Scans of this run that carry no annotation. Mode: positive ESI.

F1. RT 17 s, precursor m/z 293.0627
202.0596 : 100
193.0545 : 10
156.0360 : 9
171.0414 : 9
293.0616 : 8
129.0307 : 6
184.0491 : 5
161.9953 : 5
147.0308 : 5
203.0630 : 4
120.0255 : 4
201.0519 : 4
162.0361 : 4
141.0307 : 4
239.0437 : 3
221.0329 : 3
132.0255 : 2
153.0312 : 2
85.0285 : 2
111.0202 : 2
143.0188 : 2
138.0258 : 2

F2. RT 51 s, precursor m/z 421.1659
243.0861 : 100
421.1674 : 90
155.0702 : 65
140.0682 : 25
181.0497 : 24
225.0757 : 23
207.0648 : 18
193.0491 : 17
235.0577 : 14
140.0466 : 12
165.0543 : 12
197.0807 : 12
209.0790 : 10
85.0284 : 10
179.0707 : 8
141.0720 : 4
137.0601 : 4
151.0387 : 3
97.0281 : 2
69.0338 : 2
61.0288 : 2

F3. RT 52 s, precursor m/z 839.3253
431.1522 : 100
432.1555 : 17
251.0882 : 14
203.0523 : 3
233.0786 : 2
425.7029 : 2
680.6688 : 2
719.1495 : 1
401.6536 : 1
491.7939 : 1
104.9912 : 1
174.0583 : 1

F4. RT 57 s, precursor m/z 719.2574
433.1468 : 100
309.0939 : 35
434.1499 : 26
207.0649 : 6
343.1174 : 5
468.9725 : 3
282.9328 : 3
179.0111 : 3
167.9510 : 3
92.1109 : 3
85.8764 : 3
284.0146 : 3

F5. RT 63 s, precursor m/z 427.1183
427.1194 : 100
169.0859 : 69
137.0596 : 51
155.0703 : 37
211.0965 : 28
229.1069 : 22
140.0681 : 14
161.0598 : 13
197.0807 : 11
221.0814 : 11
203.0694 : 10
179.0705 : 9
170.0891 : 8
121.0645 : 8
151.0751 : 7
133.0646 : 7
212.0997 : 6
147.0436 : 6
109.0646 : 6
149.0597 : 5
156.0731 : 5
265.0661 : 3

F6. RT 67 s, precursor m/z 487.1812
487.1804 : 100
205.0469 : 26
140.0678 : 13
412.1349 : 8
277.1045 : 3
91.9271 : 3
206.0517 : 2
121.0645 : 2
449.3962 : 2
85.0285 : 2
201.9577 : 2
243.9700 : 2

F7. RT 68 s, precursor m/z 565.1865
323.1097 : 100
565.1904 : 35
206.1178 : 35
324.1133 : 20
205.0473 : 18
403.1379 : 16
140.0679 : 8
265.1052 : 6
137.0597 : 5
408.0769 : 4
265.0653 : 4
174.8803 : 4
70.0657 : 3

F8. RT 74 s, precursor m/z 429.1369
429.1368 : 100
137.0597 : 74
251.0888 : 23
140.0680 : 23
203.0702 : 16
161.0598 : 16
221.0806 : 14
179.0706 : 9
153.0544 : 8
147.0438 : 8
233.0800 : 8
138.0631 : 7
162.0677 : 7
249.0740 : 7
203.0531 : 4
204.0724 : 4
97.0284 : 4
149.0597 : 3
297.1094 : 3
309.1121 : 3
175.0750 : 3
85.0283 : 2

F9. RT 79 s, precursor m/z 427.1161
427.1195 : 100
140.0682 : 55
264.0835 : 40
137.0596 : 34
265.0666 : 18
195.0266 : 17
169.0855 : 16
233.0418 : 15
211.0966 : 12
161.0596 : 12
155.0702 : 10
232.0588 : 6
221.0808 : 6
185.0420 : 5
229.1077 : 5
133.0645 : 5
265.0911 : 4
85.0284 : 4
127.0387 : 4
91.9267 : 3
141.0716 : 3
151.0747 : 3

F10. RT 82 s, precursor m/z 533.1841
533.1833 : 100
140.0681 : 33
163.0390 : 31
193.0834 : 24
323.1097 : 13
165.0545 : 9
249.0725 : 6
141.0716 : 6
325.0941 : 5
85.0285 : 3
187.0585 : 3
209.0438 : 3
171.0622 : 2
205.0688 : 2
307.0783 : 2
193.0491 : 2
275.0206 : 2
194.0870 : 2
363.0878 : 2
325.3870 : 2
367.0699 : 2
137.0601 : 2

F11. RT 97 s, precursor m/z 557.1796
137.0598 : 100
341.1387 : 83
187.0754 : 74
323.1276 : 44
217.0863 : 39
175.0755 : 32
189.0912 : 31
291.1012 : 26
311.1271 : 26
342.1423 : 25
557.1850 : 21
324.1310 : 14
188.0789 : 12
138.0631 : 10
279.1007 : 9
263.1069 : 9
140.0684 : 8
292.1051 : 8
218.0893 : 7
312.1303 : 7
85.0285 : 7
347.0948 : 5

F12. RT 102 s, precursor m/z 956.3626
165.0547 : 100
151.0390 : 49
225.0759 : 42
193.0495 : 9
166.0581 : 8
243.0862 : 7
211.0601 : 5
207.0653 : 5
226.0793 : 4
152.0424 : 3
161.0599 : 3
193.0859 : 2
95.0491 : 2
123.0441 : 2
85.0285 : 2
145.0495 : 1
447.3473 : 1
183.0655 : 1

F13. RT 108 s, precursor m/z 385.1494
385.1476 : 100
335.1098 : 59
193.0837 : 41
223.0606 : 22
353.1216 : 12
336.1120 : 10
97.0285 : 9
277.0676 : 9
164.0706 : 8
163.0393 : 6
165.0548 : 6
85.0285 : 6
179.0705 : 5
181.0495 : 5
235.0949 : 5
161.0602 : 3
194.0874 : 3
137.0600 : 3
175.0746 : 3
69.0335 : 3
367.1392 : 3
224.0643 : 3

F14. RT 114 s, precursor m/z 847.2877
457.1315 : 100
295.0782 : 56
413.1417 : 49
458.1341 : 16
414.1450 : 9
263.0524 : 8
279.0831 : 7
296.0810 : 7
181.0494 : 2

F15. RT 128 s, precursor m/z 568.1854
181.0495 : 100
297.0597 : 31
223.0602 : 22
191.0337 : 12
182.0530 : 8
205.0496 : 8
255.0863 : 8
149.0236 : 6
111.0439 : 5
137.0597 : 5
153.0547 : 4
339.0715 : 4
298.0632 : 4
163.0386 : 4
165.0548 : 4
177.0546 : 3
175.0365 : 3
151.0389 : 3
371.0998 : 3
224.0630 : 2
399.1432 : 2
167.0339 : 2

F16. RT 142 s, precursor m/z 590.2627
137.0597 : 100
232.0706 : 81
135.0804 : 79
233.1172 : 60
263.1275 : 56
351.1046 : 39
245.1171 : 38
187.1117 : 34
365.1217 : 29
215.1068 : 29
429.1523 : 22
175.0366 : 22
519.2010 : 21
219.0629 : 19
347.1280 : 18
335.1273 : 16
234.1205 : 14
161.0598 : 13
136.0838 : 13
264.1313 : 11
203.1065 : 11
187.0754 : 11

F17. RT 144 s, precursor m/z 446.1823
107.0491 : 100
179.0314 : 94
446.1819 : 62
308.1120 : 54
121.0647 : 42
135.0415 : 24
185.0419 : 23
178.0862 : 23
87.0441 : 22
222.0761 : 11
264.1225 : 8
250.0809 : 8
241.0836 : 8
403.1357 : 8
309.1180 : 7
290.1014 : 5
204.0650 : 4
196.0969 : 4
291.0814 : 4
93.0698 : 3
205.0471 : 3
122.0679 : 3

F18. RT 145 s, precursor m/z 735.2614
175.0365 : 100
165.0547 : 44
137.0597 : 29
735.2607 : 29
151.0392 : 22
140.0679 : 21
399.1408 : 15
385.1259 : 15
181.0494 : 13
189.0524 : 12
107.0492 : 12
219.0631 : 11
176.0404 : 9
161.0599 : 9
447.1226 : 8
163.0757 : 7
131.0491 : 7
147.0437 : 7
121.0647 : 7
359.1793 : 6
166.0577 : 5
85.0287 : 5

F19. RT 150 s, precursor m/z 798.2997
181.0494 : 100
347.1127 : 35
223.0601 : 32
205.0497 : 21
255.0860 : 20
121.0647 : 10
182.0528 : 7
149.0233 : 7
348.1157 : 7
191.0335 : 7
153.0543 : 7
163.0390 : 6
111.0441 : 6
177.0549 : 5
421.1471 : 5
137.0596 : 4
237.0759 : 4
161.0596 : 3
224.0634 : 3
165.0545 : 3
167.0705 : 3
85.0284 : 3

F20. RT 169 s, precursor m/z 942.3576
165.0547 : 100
151.0390 : 69
225.0759 : 32
137.0597 : 32
193.0495 : 21
341.1384 : 19
95.0491 : 16
323.1276 : 13
187.0753 : 11
123.0441 : 10
131.0491 : 9
167.0703 : 9
311.1272 : 9
166.0579 : 8
161.0595 : 7
291.1013 : 7
211.0601 : 7
217.0862 : 7
189.0910 : 6
163.0754 : 5
175.0755 : 5
152.0422 : 5

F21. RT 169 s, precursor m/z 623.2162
205.0471 : 100
167.0702 : 38
207.0651 : 38
623.2106 : 26
175.0388 : 17
357.1331 : 13
165.0544 : 13
369.1326 : 9
175.0752 : 8
206.0507 : 8
191.0702 : 8
425.1594 : 8
147.0440 : 8
351.1220 : 8
203.0699 : 8
337.1054 : 8
368.1241 : 8
339.1221 : 8
137.0595 : 6
181.0494 : 6
121.0645 : 6
307.0964 : 5

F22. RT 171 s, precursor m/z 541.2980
541.2980 : 100
363.2505 : 44
361.2350 : 21
121.0648 : 21
364.2543 : 10
137.0596 : 10
362.2377 : 7
151.0388 : 4
195.0992 : 4
165.0546 : 4
167.0703 : 3
203.0520 : 3
177.0546 : 3
177.0906 : 2
163.0751 : 2
138.0630 : 2
232.0708 : 2
151.0755 : 2
201.0369 : 2
147.0439 : 2
379.2450 : 1
181.0492 : 1

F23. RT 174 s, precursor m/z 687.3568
121.0648 : 100
687.3559 : 72
509.3083 : 53
165.0548 : 25
137.0597 : 25
203.0527 : 21
507.2930 : 17
151.0391 : 14
510.3115 : 13
429.1524 : 11
329.2448 : 10
177.0548 : 9
161.0600 : 9
167.0704 : 9
151.0754 : 8
181.0494 : 7
363.0909 : 7
163.0757 : 7
122.0681 : 6
201.0362 : 6
508.2971 : 6
232.0701 : 6

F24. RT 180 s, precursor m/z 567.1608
177.0546 : 100
165.0546 : 35
151.0390 : 29
145.0284 : 16
178.0578 : 10
137.0596 : 10
167.0705 : 8
321.0955 : 5
193.0494 : 4
121.0648 : 4
161.0599 : 4
153.0546 : 4
95.0491 : 3
181.0495 : 3
339.1062 : 3
324.0940 : 3
123.0442 : 3
191.0702 : 2
205.0855 : 2
152.0422 : 2
149.0600 : 2
195.0656 : 2

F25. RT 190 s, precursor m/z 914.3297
165.0546 : 100
121.0647 : 47
151.0389 : 10
166.0580 : 7
313.1059 : 5
175.0388 : 4
122.0680 : 4
207.0651 : 3
477.1540 : 3
193.0493 : 2
519.1645 : 2
137.0597 : 2
95.0491 : 2
167.1067 : 2
225.0750 : 2
271.0966 : 1
547.1771 : 1
487.1376 : 1
123.0441 : 1
307.1889 : 1
385.1273 : 1

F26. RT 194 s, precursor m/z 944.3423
121.0647 : 100
165.0546 : 49
151.0390 : 15
181.0495 : 11
137.0597 : 11
122.0681 : 6
166.0581 : 5
225.0762 : 4
193.0498 : 3
95.0490 : 3
167.0705 : 3
493.1469 : 3
207.0651 : 3
223.0603 : 2
191.0699 : 2
93.0697 : 2
123.0442 : 2
175.0388 : 2
163.0755 : 2
131.0493 : 2
103.0539 : 2
153.0548 : 1

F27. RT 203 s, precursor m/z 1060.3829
165.0546 : 100
121.0647 : 46
151.0390 : 10
166.0578 : 7
207.0650 : 5
313.1054 : 5
477.1531 : 5
175.0385 : 4
137.0594 : 3
122.0682 : 3
193.0494 : 3
167.0701 : 3
519.1666 : 3
95.0490 : 2
177.0546 : 2
225.0760 : 2
487.1368 : 2
551.1933 : 2
181.0495 : 2
327.1230 : 2
205.0491 : 1
371.1116 : 1

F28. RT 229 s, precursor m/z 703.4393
353.2298 : 100
373.1983 : 43
354.2333 : 19
374.2024 : 9
355.1880 : 4
121.0285 : 4
137.0597 : 3
351.2145 : 3
167.0705 : 3
207.0657 : 2
191.0703 : 2
121.0647 : 2
372.1870 : 2
375.2139 : 2
352.2158 : 2
371.1833 : 2
147.0441 : 1
165.0550 : 1
369.1951 : 1
107.0489 : 1
181.0492 : 1
163.0752 : 1

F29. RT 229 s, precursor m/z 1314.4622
165.0546 : 100
121.0647 : 39
151.0389 : 17
166.0579 : 7
193.0494 : 5
225.0754 : 5
95.0491 : 3
477.1538 : 3
175.0390 : 3
207.0651 : 3
313.1056 : 3
123.0439 : 2
122.0680 : 2
519.1634 : 2
205.0475 : 1
211.0605 : 1
369.1159 : 1
152.0419 : 1
495.1631 : 1

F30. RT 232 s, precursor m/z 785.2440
165.0549 : 100
167.0701 : 74
121.0648 : 70
785.2447 : 36
137.0597 : 27
205.0475 : 19
151.0392 : 19
166.0576 : 10
121.0287 : 10
245.0809 : 10
209.0810 : 9
107.0492 : 9
157.0258 : 9
351.2126 : 9
161.0600 : 9
191.0702 : 8
559.1529 : 8
207.0652 : 8
181.0492 : 8
448.2381 : 7
558.1436 : 7
267.0639 : 7

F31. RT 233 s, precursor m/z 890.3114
381.1335 : 100
399.1436 : 49
203.0313 : 45
121.0285 : 38
137.0597 : 36
219.0634 : 31
440.1443 : 17
321.1117 : 17
382.1364 : 16
349.1072 : 16
167.0706 : 14
519.1642 : 14
439.1359 : 13
357.1336 : 11
204.0381 : 11
307.0955 : 10
319.0960 : 10
367.1157 : 8
140.0684 : 8
306.0872 : 8
165.0547 : 8
248.0830 : 8

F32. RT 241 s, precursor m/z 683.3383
349.1985 : 100
353.2296 : 53
351.2141 : 36
353.1726 : 34
350.2022 : 24
352.2174 : 19
355.1881 : 18
354.2325 : 12
331.1884 : 7
355.2448 : 6
354.1780 : 6
137.0598 : 5
356.1915 : 5
121.0286 : 4
347.1834 : 4
335.2172 : 4
365.1931 : 3
367.2095 : 3
375.2133 : 3
105.0334 : 3
333.2029 : 3
121.0647 : 3

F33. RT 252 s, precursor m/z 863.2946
335.0911 : 100
367.1177 : 49
307.0953 : 20
336.0944 : 19
289.0849 : 19
137.0596 : 16
368.1208 : 12
327.1220 : 10
317.0803 : 9
261.0897 : 8
121.0283 : 7
161.0597 : 7
339.1232 : 7
167.0700 : 6
319.0955 : 5
279.1026 : 5
318.0865 : 3
177.0547 : 3
337.1068 : 3
292.0714 : 3
305.0813 : 3
247.0733 : 3

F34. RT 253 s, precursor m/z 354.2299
354.2330 : 100
335.2193 : 22
95.0855 : 21
318.2140 : 18
93.0699 : 17
273.1848 : 16
319.1899 : 15
81.0700 : 15
107.0856 : 14
109.1012 : 13
210.1206 : 12
149.0960 : 11
121.1012 : 11
147.1168 : 11
133.1013 : 11
67.0545 : 11
99.0804 : 11
105.0699 : 10
291.1949 : 10
145.1014 : 10
255.1743 : 10
159.1169 : 9

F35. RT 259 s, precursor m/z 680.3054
121.0647 : 100
341.1382 : 73
137.0596 : 70
187.0753 : 43
323.1272 : 35
217.0859 : 25
189.0910 : 22
291.1010 : 20
175.0753 : 18
311.1263 : 17
342.1412 : 17
349.1969 : 12
347.1823 : 11
324.1306 : 7
333.2035 : 6
279.0999 : 6
188.0788 : 6
105.0334 : 6
263.1065 : 5
331.1889 : 5
122.0683 : 5
67.0545 : 5

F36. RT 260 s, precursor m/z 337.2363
337.2342 : 100
109.1012 : 94
257.1895 : 92
93.0699 : 86
319.2262 : 81
85.0648 : 81
95.0854 : 72
107.0855 : 71
81.0700 : 69
189.1273 : 69
301.2154 : 66
119.0855 : 57
121.1011 : 57
321.2052 : 57
145.1011 : 52
113.0598 : 52
273.2204 : 48
147.1168 : 46
159.1167 : 46
133.1011 : 46
105.0698 : 45
303.1945 : 44

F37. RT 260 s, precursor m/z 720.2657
335.0911 : 100
367.1176 : 71
389.1927 : 33
373.1994 : 29
336.0952 : 18
368.1214 : 15
371.1856 : 12
121.0284 : 11
307.0963 : 10
289.0852 : 9
355.1870 : 9
387.2143 : 8
375.2134 : 8
137.0598 : 7
371.1450 : 7
317.0804 : 7
286.1171 : 7
349.1075 : 7
353.2299 : 7
337.1045 : 6
147.0439 : 5
318.0859 : 3

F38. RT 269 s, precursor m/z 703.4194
357.2037 : 100
369.2037 : 29
358.2070 : 20
370.2065 : 6
355.1870 : 5
356.1910 : 4
353.2308 : 3
373.1978 : 2
121.0645 : 2
351.2148 : 2
227.1272 : 2
335.2205 : 2
81.0700 : 2
317.2113 : 1
107.0853 : 1
352.2178 : 1
125.0954 : 1

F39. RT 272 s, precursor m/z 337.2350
337.2341 : 100
272.2086 : 18
95.0855 : 18
93.0699 : 12
119.0855 : 12
121.1012 : 12
133.1010 : 12
319.2242 : 12
107.0856 : 11
163.1118 : 11
109.1011 : 11
145.1012 : 11
81.0700 : 10
254.1983 : 10
147.1168 : 10
111.0804 : 9
318.2135 : 9
83.0856 : 8
164.1153 : 8
164.0706 : 8
105.0698 : 8
85.0649 : 7

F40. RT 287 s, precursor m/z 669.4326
335.2189 : 100
357.2021 : 91
336.2222 : 22
358.2055 : 19
217.0810 : 4
333.2034 : 3
355.1868 : 2
334.2066 : 2
339.1928 : 2
325.2704 : 2
195.0992 : 1
356.1886 : 1
337.2303 : 1
229.0817 : 1
231.0970 : 1

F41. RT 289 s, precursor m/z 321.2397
321.2397 : 100
95.0854 : 35
93.0698 : 31
89.0597 : 28
81.0700 : 27
245.1531 : 23
107.0855 : 22
133.1011 : 21
303.1938 : 21
109.1012 : 20
119.0856 : 19
85.0649 : 19
121.1011 : 19
193.1220 : 19
287.1647 : 17
145.1010 : 15
67.0546 : 15
259.1693 : 15
105.0698 : 15
215.1797 : 15
135.1168 : 15
241.1590 : 14

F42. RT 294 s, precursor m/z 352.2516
271.2049 : 100
95.0855 : 88
81.0700 : 75
107.0854 : 69
133.1011 : 65
263.1252 : 64
109.1012 : 64
93.0699 : 61
253.1946 : 60
121.1011 : 56
67.0546 : 49
147.1167 : 49
333.2052 : 48
71.0858 : 48
299.1997 : 46
317.2105 : 46
99.0804 : 45
135.1166 : 45
119.0856 : 44
131.0854 : 43
137.0961 : 41
145.1012 : 40

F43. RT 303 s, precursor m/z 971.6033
339.1931 : 100
321.1820 : 75
340.1956 : 15
322.1856 : 11
361.1743 : 7
345.1644 : 3
107.0853 : 3
125.0956 : 3
95.0853 : 2
109.1010 : 2
362.1750 : 1
93.0698 : 1
133.1009 : 1
123.0797 : 1
121.1012 : 1

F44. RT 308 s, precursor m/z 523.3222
95.0855 : 100
109.1012 : 93
107.0854 : 84
81.0701 : 72
523.3290 : 71
121.1010 : 60
133.1012 : 59
67.0546 : 58
301.2152 : 56
125.0961 : 54
137.0598 : 53
149.0961 : 52
93.0698 : 52
253.1952 : 50
281.1353 : 47
317.2096 : 46
173.1325 : 45
135.1167 : 43
83.0857 : 42
105.0697 : 42
147.1165 : 42
139.1118 : 41

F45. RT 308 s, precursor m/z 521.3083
95.0856 : 100
109.1011 : 94
250.1173 : 93
521.3052 : 87
184.0732 : 85
81.0701 : 68
67.0545 : 64
107.0854 : 63
93.0699 : 58
133.1013 : 55
269.1891 : 55
121.1012 : 52
125.0961 : 52
315.1945 : 50
195.0996 : 47
333.2056 : 44
135.1167 : 43
83.0856 : 41
251.1787 : 40
299.2000 : 40
105.0699 : 40
149.0961 : 39

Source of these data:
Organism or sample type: Mus musculus
Acquired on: Q Exactive
Study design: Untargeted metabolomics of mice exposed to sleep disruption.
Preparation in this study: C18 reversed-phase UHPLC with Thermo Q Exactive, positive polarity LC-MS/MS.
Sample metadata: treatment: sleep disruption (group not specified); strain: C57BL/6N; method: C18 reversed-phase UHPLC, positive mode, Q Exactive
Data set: ONR MouseStudy
MassIVE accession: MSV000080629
